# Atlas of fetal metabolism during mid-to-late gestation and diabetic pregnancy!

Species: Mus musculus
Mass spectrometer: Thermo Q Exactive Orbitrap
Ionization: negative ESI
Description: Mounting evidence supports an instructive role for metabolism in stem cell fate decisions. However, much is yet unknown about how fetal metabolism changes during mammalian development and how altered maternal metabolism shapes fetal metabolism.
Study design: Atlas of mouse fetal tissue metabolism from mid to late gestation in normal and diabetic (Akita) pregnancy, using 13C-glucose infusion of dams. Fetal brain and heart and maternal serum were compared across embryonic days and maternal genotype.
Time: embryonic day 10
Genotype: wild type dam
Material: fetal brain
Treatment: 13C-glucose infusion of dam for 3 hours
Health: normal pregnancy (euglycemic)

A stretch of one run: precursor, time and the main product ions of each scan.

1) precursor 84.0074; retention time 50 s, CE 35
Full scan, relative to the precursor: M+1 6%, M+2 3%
#mass/charge,Height
57.4357,78
75.2254,100

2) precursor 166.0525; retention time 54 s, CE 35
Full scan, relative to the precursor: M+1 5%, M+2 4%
#mass/charge,Height
68.9941,3
79.9556,35
80.9634,3
166.0525,100

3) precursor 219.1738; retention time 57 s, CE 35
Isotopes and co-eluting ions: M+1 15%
#mass/charge,Height
219.0840,1
219.1394,1
219.1740,100
219.2181,1
219.2516,1

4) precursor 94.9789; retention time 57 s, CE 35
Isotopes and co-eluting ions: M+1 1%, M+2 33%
#mass/charge,Height
76.9683,100
94.9789,84

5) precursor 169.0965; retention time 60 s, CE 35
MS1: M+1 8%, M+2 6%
#mass/charge,Height
55.9693,2
71.0122,7
81.9512,3
100.9958,2
104.9087,2
109.8905,2
125.0953,5
169.0965,100

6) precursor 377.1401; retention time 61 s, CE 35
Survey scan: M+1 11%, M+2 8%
#mass/charge,Height
79.9558,4
166.0526,100

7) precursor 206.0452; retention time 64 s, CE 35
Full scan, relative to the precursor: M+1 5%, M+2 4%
#mass/charge,Height
79.9556,7
166.0525,100

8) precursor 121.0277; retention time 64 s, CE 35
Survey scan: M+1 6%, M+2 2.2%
#mass/charge,Height
50.5754,4
56.7066,4
58.4718,3
58.4852,4
58.5997,4
60.5478,3
62.4454,4
93.0329,16
121.0278,100

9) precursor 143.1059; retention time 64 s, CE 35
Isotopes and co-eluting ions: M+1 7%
#mass/charge,Height
78.9985,14
99.0433,18
99.9242,6
143.1058,100

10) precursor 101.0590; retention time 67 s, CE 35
#mass/charge,Height
56.9942,100
60.9915,53
61.9867,9
73.0277,4
99.0408,5
101.0590,84

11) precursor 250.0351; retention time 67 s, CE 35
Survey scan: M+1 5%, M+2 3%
#mass/charge,Height
166.0526,100

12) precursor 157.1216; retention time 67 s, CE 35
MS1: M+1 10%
#mass/charge,Height
75.0225,2
89.8661,3
90.9697,16
108.1399,2
113.0590,10
157.1217,100

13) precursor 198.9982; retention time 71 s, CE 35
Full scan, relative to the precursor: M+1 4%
#mass/charge,Height
58.9922,23
68.9941,28
128.9950,100
146.9858,16

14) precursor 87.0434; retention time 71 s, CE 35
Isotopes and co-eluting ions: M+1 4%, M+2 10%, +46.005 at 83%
#mass/charge,Height
50.6320,3
59.6379,3
61.8049,4
65.2390,3
67.5973,3
67.6274,4
77.3107,4
84.2178,3
87.0435,100

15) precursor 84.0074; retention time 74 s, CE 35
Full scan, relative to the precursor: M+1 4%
#mass/charge,Height
62.4471,80
75.9861,100

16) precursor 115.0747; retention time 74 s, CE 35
#mass/charge,Height
59.0123,8
68.9939,13
71.0122,100
71.0485,12
71.0870,4
87.0546,7
98.0224,5
115.0747,52

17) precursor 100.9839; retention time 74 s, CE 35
#mass/charge,Height
56.9942,100
60.9915,52
99.0410,4

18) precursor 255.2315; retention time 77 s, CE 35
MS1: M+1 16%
#mass/charge,Height
244.8600,1
255.2315,100

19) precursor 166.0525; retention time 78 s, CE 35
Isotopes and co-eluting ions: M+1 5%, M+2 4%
#mass/charge,Height
68.9941,5
79.9556,37
80.9635,3
166.0525,100

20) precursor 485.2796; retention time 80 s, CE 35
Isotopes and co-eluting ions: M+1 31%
#mass/charge,Height
53.9183,1
53.9213,5
469.2470,1
485.2798,100

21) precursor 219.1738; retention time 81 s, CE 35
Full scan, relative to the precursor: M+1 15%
#mass/charge,Height
219.0869,1
219.1149,1
219.1739,100
219.2169,1
219.2501,1
219.2717,1

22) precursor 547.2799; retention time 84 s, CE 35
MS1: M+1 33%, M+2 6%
#mass/charge,Height
53.9213,5
485.2797,100

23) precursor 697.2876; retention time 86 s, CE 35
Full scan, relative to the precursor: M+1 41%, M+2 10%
#mass/charge,Height
60.9915,100
297.1242,4

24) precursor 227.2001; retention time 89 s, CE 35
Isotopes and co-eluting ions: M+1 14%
#mass/charge,Height
227.1050,1
227.1520,1
227.2001,100
227.2385,1
227.2439,1
227.2827,1

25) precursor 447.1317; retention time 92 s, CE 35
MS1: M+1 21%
#mass/charge,Height
78.9573,5
148.9991,3
158.9239,1
179.0093,1
225.0061,1
417.1231,1
447.1315,100

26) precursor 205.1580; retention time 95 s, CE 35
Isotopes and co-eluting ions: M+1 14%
#mass/charge,Height
205.0693,1
205.0919,1
205.1177,1
205.1265,1
205.1580,100
205.1984,1
205.2345,1

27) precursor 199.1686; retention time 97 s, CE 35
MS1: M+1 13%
#mass/charge,Height
58.9923,1
68.9940,2
128.9951,7
146.9857,1
155.1426,1
199.1686,100

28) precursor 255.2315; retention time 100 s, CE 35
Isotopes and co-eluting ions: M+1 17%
#mass/charge,Height
255.1363,1
255.2314,100
255.3372,1

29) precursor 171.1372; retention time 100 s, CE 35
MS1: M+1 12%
#mass/charge,Height
73.0278,1
96.9583,1
127.0746,1
153.0906,1
171.1372,100

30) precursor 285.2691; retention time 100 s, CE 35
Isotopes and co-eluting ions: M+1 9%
#mass/charge,Height
239.2366,1
241.2158,1
285.2692,100
